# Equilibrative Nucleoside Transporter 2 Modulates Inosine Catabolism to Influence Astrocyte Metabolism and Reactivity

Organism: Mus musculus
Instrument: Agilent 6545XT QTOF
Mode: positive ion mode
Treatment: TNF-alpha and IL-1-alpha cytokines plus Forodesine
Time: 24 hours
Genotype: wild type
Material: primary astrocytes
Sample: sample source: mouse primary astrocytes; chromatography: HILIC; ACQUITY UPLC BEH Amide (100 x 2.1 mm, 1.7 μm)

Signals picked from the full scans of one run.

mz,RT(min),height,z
449.359,1.77,2.8e2,-
105.954,1.78,6.0e2,-
506.064,1.78,3.3e2,-
265.003,1.78,3.2e2,-
416.969,1.78,3.2e2,-
124.025,1.79,5.6e2,-
251.982,1.79,4.3e2,-
86.071,1.79,4.0e2,-
95.060,1.79,3.4e2,-
108.080,1.80,5.0e2,-
180.102,1.80,4.1e2,-
88.076,1.80,3.6e2,-
124.086,1.80,5.0e2,-
155.107,1.80,2.7e2,-
93.044,1.81,8.5e2,-
122.043,1.81,5.7e2,-
370.106,1.81,3.9e2,-
73.085,1.81,3.6e2,-
139.051,1.82,1.1e3,-
157.169,1.82,5.1e2,-
198.196,1.82,4.4e2,-
250.891,1.82,4.1e2,-
102.091,1.82,3.6e2,-
75.092,1.82,2.9e2,-
167.107,1.83,8.3e2,-
136.048,1.83,5.9e2,-
70.065,1.83,3.8e2,-
110.096,1.84,6.0e2,-
157.134,1.84,3.5e2,-
196.144,1.85,8.3e2,-
226.082,1.85,7.7e2,-
100.113,1.85,4.5e2,-
296.244,1.85,3.3e2,-
193.122,1.85,3.3e2,-
96.081,1.85,4.7e2,-
112.095,1.85,4.1e2,-
181.124,1.85,3.1e2,-
189.073,1.86,5.7e2,-
118.122,1.86,5.0e2,-
83.085,1.86,4.5e2,-
85.065,1.86,4.1e2,-
447.343,1.86,3.3e2,-
154.086,1.86,3.3e2,-
141.091,1.86,3.1e2,-
128.071,1.87,8.1e2,-
96.922,1.87,7.1e2,-
330.056,1.87,5.8e2,-
80.948,1.88,9.9e2,-
85.050,1.88,7.7e2,-
376.183,1.88,7.0e2,-
272.185,1.88,6.5e2,-
166.086,1.88,3.8e2,-
211.134,1.88,3.5e2,-
55.054,1.88,3.1e2,-
399.347,1.89,1.2e3,-
97.065,1.89,1.1e3,-
104.071,1.89,1.1e3,-
231.080,1.89,9.0e2,-
159.059,1.89,7.5e2,-
185.165,1.89,6.6e2,-
182.031,1.89,6.2e2,-
213.069,1.89,5.1e2,-
299.015,1.89,4.9e2,-
337.141,1.89,4.3e2,-
444.403,1.89,3.8e2,-
123.117,1.89,3.8e2,-
226.180,1.89,3.8e2,-
250.987,1.89,3.6e2,-
118.066,1.90,1.2e3,-
141.010,1.90,1.0e3,-
112.895,1.90,9.6e2,-
91.054,1.90,9.3e2,-
165.010,1.90,8.4e2,-
183.996,1.90,8.3e2,-
181.999,1.90,8.0e2,-
391.283,1.90,7.2e2,-
425.362,1.90,7.2e2,-
244.011,1.90,6.8e2,-
183.021,1.90,6.3e2,-
225.035,1.90,5.2e2,-
111.044,1.90,4.2e2,-
448.050,1.90,9.2e2,-
709.071,1.90,4.2e2,-
503.049,1.90,3.1e2,-
393.050,1.91,1.0e3,-
499.055,1.91,9.2e2,-
711.068,1.91,8.8e2,-
391.053,1.91,8.4e2,-
715.062,1.91,7.8e2,-
497.059,1.91,5.7e2,-
501.053,1.91,5.4e2,-
442.058,1.91,3.8e2,-
389.056,1.91,3.5e2,-
446.052,1.92,1.2e3,-
717.059,1.92,4.4e2,-
552.058,1.92,3.8e2,-
450.047,1.92,3.1e2,-
1192.088,1.93,4.7e2,-
339.048,1.93,3.3e2,-
554.056,1.93,2.9e2,-
395.047,1.94,5.2e2,-
553.057,1.94,4.1e2,-
1194.085,1.99,5.5e2,-
1196.082,1.99,5.0e2,-
1198.079,1.99,3.8e2,-
73.034,2.01,4.2e2,-
143.063,2.02,1.1e3,-
124.041,2.03,1.0e3,-
234.041,2.03,7.4e2,-
1190.091,2.03,3.1e2,-
90.061,2.04,1.1e3,-
126.037,2.04,5.8e2,-
71.037,2.05,9.7e2,-
196.067,2.05,7.0e2,-
107.087,2.06,1.1e3,-
336.052,2.06,1.0e3,-
342.044,2.06,8.1e2,-
194.070,2.06,6.5e2,-
247.072,2.06,3.2e2,-
249.070,2.07,4.0e2,-
246.170,2.07,4.0e2,-
150.022,2.08,9.0e2,-
289.040,2.08,6.2e2,-
200.045,2.08,3.5e2,-
290.002,2.09,8.6e2,-
93.019,2.09,5.3e2,-
110.045,2.10,8.7e2,-
291.998,2.10,7.1e2,-
236.999,2.10,6.2e2,-
288.005,2.10,5.2e2,-
341.007,2.10,4.9e2,-
83.085,2.10,4.9e2,-
185.993,2.10,4.8e2,-
358.978,2.10,3.9e2,-
81.913,2.10,3.8e2,-
112.051,2.10,1.2e3,-
345.002,2.10,8.9e2,-
343.005,2.10,8.7e2,-
182.081,2.10,5.5e2,-
199.970,2.10,5.3e2,-
347.000,2.10,4.4e2,-
285.101,2.10,4.2e2,-
141.091,2.10,4.2e2,-
115.001,2.10,3.7e2,-
82.914,2.10,3.6e2,-
81.070,2.11,1.0e3,-
95.086,2.11,9.9e2,-
233.004,2.11,7.2e2,-
121.101,2.11,7.2e2,-
78.985,2.11,6.7e2,-
188.951,2.11,6.7e2,-
235.002,2.11,5.3e2,-
202.927,2.11,4.3e2,-
360.976,2.11,3.1e2,-
71.086,2.11,3.0e2,-
427.377,2.12,7.8e2,-
109.101,2.12,7.2e2,-
85.910,2.12,5.8e2,-
137.097,2.12,5.0e2,-
197.973,2.12,4.5e2,-
347.960,2.12,4.3e2,-
102.091,2.12,3.7e2,-
125.096,2.12,3.7e2,-
349.957,2.12,3.3e2,-
134.118,2.12,3.3e2,-
313.096,2.12,3.1e2,-
250.987,2.12,3.1e2,-
186.954,2.13,7.2e2,-
127.074,2.13,7.0e2,-
114.066,2.13,6.5e2,-
109.064,2.13,5.5e2,-
204.926,2.13,4.4e2,-
199.983,2.13,3.6e2,-
399.347,2.14,1.1e3,1
96.922,2.14,9.3e2,-
209.880,2.14,3.4e2,-
98.919,2.14,3.2e2,-
170.118,2.14,3.1e2,-
154.087,2.14,2.8e2,-
80.948,2.15,9.8e2,-
112.895,2.15,9.8e2,-
82.945,2.15,4.9e2,-
155.107,2.15,4.2e2,-
89.059,2.15,3.7e2,-
80.050,2.15,3.9e2,-
106.066,2.15,3.5e2,-
165.054,2.15,3.3e2,-
202.180,2.17,7.3e2,-
90.037,2.17,4.5e2,-
56.049,2.18,1.1e3,-
125.071,2.18,7.3e2,-
102.055,2.18,7.2e2,-
86.990,2.18,6.1e2,-
114.893,2.18,4.3e2,-
152.107,2.18,3.4e2,-
226.108,2.18,3.3e2,-
73.011,2.19,1.0e3,-
183.077,2.19,6.5e2,-
171.059,2.19,4.3e2,-
243.040,2.19,4.0e2,-
157.043,2.19,3.8e2,-
179.079,2.19,3.7e2,-
135.081,2.19,3.2e2,-
98.060,2.20,1.1e3,-
105.000,2.20,9.8e2,-
126.001,2.20,8.1e2,-
315.112,2.20,7.1e2,-
239.046,2.20,6.2e2,-
170.044,2.20,5.4e2,-
112.022,2.20,3.2e2,-
107.049,2.20,8.5e2,-
110.035,2.20,7.0e2,-
129.102,2.20,4.9e2,-
210.050,2.20,4.4e2,-
216.116,2.21,1.1e3,-
131.049,2.21,5.7e2,-
447.344,2.21,4.4e2,-
237.195,2.21,3.9e2,-
96.045,2.21,3.6e2,-
257.068,2.21,3.2e2,-
70.065,2.22,8.3e2,-
111.055,2.22,5.1e2,-
149.059,2.22,3.5e2,-
239.186,2.23,5.0e2,-
288.289,2.23,4.7e2,-
231.026,2.23,3.9e2,-
121.064,2.23,3.7e2,-
199.091,2.23,3.6e2,-
135.044,2.23,3.0e2,-
119.036,2.23,2.6e2,-
79.054,2.24,7.7e2,-
159.028,2.24,7.1e2,-
156.048,2.24,4.7e2,-
297.154,2.24,4.4e2,-
413.265,2.24,4.3e2,-
102.091,2.24,3.5e2,-
82.914,2.24,3.1e2,-
93.070,2.25,7.1e2,-
89.042,2.25,5.5e2,-
247.074,2.25,5.4e2,-
147.988,2.25,4.3e2,-
181.124,2.25,3.7e2,-
130.065,2.25,3.5e2,-
160.095,2.25,3.5e2,-
251.125,2.25,2.3e2,-
135.030,2.25,7.7e2,-
146.060,2.25,6.0e2,-
186.077,2.25,4.7e2,-
195.122,2.25,3.3e2,-
165.091,2.25,2.8e2,-
132.080,2.26,8.4e2,-
168.065,2.26,8.3e2,-
156.077,2.26,4.1e2,-
227.095,2.26,3.5e2,-
121.040,2.26,3.5e2,-
118.065,2.26,3.1e2,-
110.060,2.26,3.1e2,-
211.134,2.26,3.0e2,-
240.043,2.27,5.0e2,-
226.107,2.27,3.1e2,-
95.060,2.28,7.4e2,-
253.075,2.28,6.6e2,-
205.097,2.28,6.2e2,-
326.091,2.28,4.5e2,-
195.138,2.28,4.4e2,-
78.984,2.28,3.8e2,-
111.044,2.29,5.2e2,-
124.086,2.29,4.9e2,-
223.977,2.30,1.0e3,-
109.064,2.30,6.2e2,-
94.065,2.30,5.0e2,-
174.038,2.30,9.6e2,-
421.328,2.30,6.3e2,-
136.075,2.30,3.5e2,-
215.138,2.30,2.6e2,-
253.128,2.31,4.9e2,-
155.070,2.31,4.9e2,-
74.096,2.31,4.1e2,-
380.118,2.31,3.5e2,-
80.050,2.31,3.2e2,-
122.096,2.32,6.1e2,-
82.998,2.32,4.4e2,-
355.117,2.33,7.7e2,-
449.359,2.33,3.9e2,-
180.101,2.34,1.2e3,-
292.073,2.34,4.8e2,-
149.097,2.34,2.9e2,-
184.179,2.34,2.8e2,-
242.128,2.35,7.0e2,-
250.986,2.35,3.7e2,-
211.134,2.35,3.2e2,-
246.067,2.35,8.8e2,-
219.043,2.35,6.7e2,-
204.116,2.35,6.6e2,-
100.040,2.35,5.6e2,-
250.079,2.35,5.4e2,-
102.001,2.35,3.7e2,-
199.054,2.35,3.1e2,-
212.129,2.35,2.7e2,-
196.006,2.36,1.1e3,-
240.078,2.36,1.0e3,-
170.026,2.36,9.9e2,-
306.049,2.36,8.0e2,-
228.098,2.36,6.6e2,-
213.032,2.36,5.7e2,-
98.006,2.36,5.1e2,-
395.089,2.36,4.5e2,-
247.055,2.36,4.0e2,-
324.006,2.36,4.0e2,-
377.185,2.36,3.1e2,-
155.081,2.36,2.9e2,-
95.024,2.36,2.7e2,-
84.974,2.37,1.1e3,-
222.084,2.37,5.8e2,-
168.011,2.37,4.2e2,-
154.086,2.37,3.7e2,-
209.117,2.37,3.0e2,-
303.185,2.38,9.5e2,-
101.071,2.38,4.6e2,-
128.016,2.38,4.2e2,-
337.141,2.38,2.9e2,-
85.065,2.39,5.0e2,-
154.133,2.39,4.4e2,-
159.059,2.39,4.3e2,-
202.106,2.40,7.1e2,-
266.074,2.40,4.4e2,-
209.101,2.40,4.2e2,-
195.122,2.40,4.2e2,-
387.085,2.40,3.7e2,-
231.084,2.40,5.6e2,-
90.055,2.40,5.5e2,-
103.039,2.40,4.4e2,-
185.118,2.40,2.9e2,-
139.075,2.41,8.4e2,-
109.076,2.41,8.3e2,-
123.117,2.41,6.0e2,-
87.044,2.41,4.3e2,-
184.097,2.41,4.2e2,-
196.168,2.42,2.9e2,-
160.901,2.43,7.0e2,-
155.107,2.43,3.6e2,-
170.117,2.43,2.9e2,-
112.095,2.44,3.8e2,-
169.133,2.44,3.6e2,-
189.033,2.45,1.0e3,-
193.120,2.45,6.8e2,-
150.111,2.45,2.9e2,-
118.122,2.45,4.7e2,-
247.074,2.47,3.6e2,-
156.029,2.47,3.6e2,-
209.053,2.48,6.7e2,-
78.984,2.48,3.5e2,-
229.063,2.48,2.5e2,-
198.197,2.49,9.4e2,-
130.142,2.49,8.1e2,-
112.076,2.49,5.7e2,-
171.022,2.49,4.7e2,-
292.096,2.49,4.2e2,-
88.039,2.49,3.7e2,-
241.002,2.49,3.2e2,-
159.168,2.50,1.2e3,-
262.002,2.50,1.2e3,-
94.041,2.50,1.0e3,-
141.010,2.50,9.5e2,-
155.026,2.50,8.9e2,-
155.007,2.50,8.1e2,-
196.144,2.50,8.1e2,-
127.012,2.50,5.0e2,-
143.154,2.50,3.8e2,-
116.071,2.50,3.8e2,-
120.057,2.50,3.0e2,-
125.015,2.50,1.2e3,-
69.070,2.50,9.0e2,-
99.044,2.50,6.8e2,-
497.021,2.50,6.7e2,-
182.003,2.50,5.7e2,-
131.007,2.50,5.7e2,-
337.142,2.50,5.6e2,-
499.019,2.50,5.3e2,-
231.026,2.50,4.5e2,-
172.181,2.50,3.8e2,-
226.107,2.50,3.8e2,-
179.106,2.50,2.7e2,-
239.127,2.50,2.5e2,-
194.117,2.51,9.0e2,-
275.979,2.51,8.1e2,-
281.988,2.51,7.7e2,-
391.284,2.51,7.6e2,-
234.091,2.51,4.8e2,-
132.076,2.51,4.6e2,-
228.005,2.51,3.9e2,-
83.085,2.51,3.6e2,-
82.065,2.52,7.2e2,-
77.981,2.52,7.2e2,-
113.115,2.52,4.4e2,-
297.961,2.52,4.3e2,-
80.050,2.52,4.0e2,-
229.130,2.52,3.4e2,-
150.058,2.53,9.3e2,-
92.027,2.53,9.0e2,-
